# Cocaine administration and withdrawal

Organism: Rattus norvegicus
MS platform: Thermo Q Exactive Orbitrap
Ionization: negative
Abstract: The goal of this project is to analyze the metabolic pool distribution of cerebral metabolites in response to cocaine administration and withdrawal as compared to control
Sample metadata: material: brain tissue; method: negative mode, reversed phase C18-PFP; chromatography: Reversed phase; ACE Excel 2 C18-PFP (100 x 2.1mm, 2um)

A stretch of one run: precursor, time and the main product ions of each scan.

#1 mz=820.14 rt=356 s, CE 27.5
419.23 4
673.57 22
699.51 100
700.40 15
743.39 20
758.52 51

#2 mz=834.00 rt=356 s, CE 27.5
699.74 25
700.65 100
701.61 32
702.65 8
742.14 44
742.78 69
743.68 28
744.81 8

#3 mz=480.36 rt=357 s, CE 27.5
408.52 11
409.44 100
423.21 8
424.35 68
425.41 7
437.35 4

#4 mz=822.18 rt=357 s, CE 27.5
673.43 28
674.60 9
699.47 100
700.47 47
701.46 7
743.30 14
744.46 7
758.49 51
759.51 18

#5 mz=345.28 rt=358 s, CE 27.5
313.28 100
314.26 20
331.29 5

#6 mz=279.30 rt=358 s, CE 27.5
234.27 8
259.26 6
261.14 100
262.18 15
279.21 6

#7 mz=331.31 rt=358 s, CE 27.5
313.24 100
314.28 25
331.25 5

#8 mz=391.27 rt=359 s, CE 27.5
299.21 100
317.26 42

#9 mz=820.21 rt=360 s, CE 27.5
673.44 27
699.53 100
700.46 16
743.29 17
758.51 50

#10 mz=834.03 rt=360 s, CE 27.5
699.59 20
700.68 100
701.68 35
702.56 11
741.85 25
742.65 99
743.61 34
744.61 13

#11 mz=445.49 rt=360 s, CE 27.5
191.03 10
295.28 5
313.26 100
314.28 21
415.35 33
416.31 11
427.34 13
428.43 5

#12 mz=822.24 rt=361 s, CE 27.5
419.32 5
673.46 24
674.54 9
699.53 100
700.43 49
701.42 6
743.40 14
744.50 6
758.55 45
759.54 21
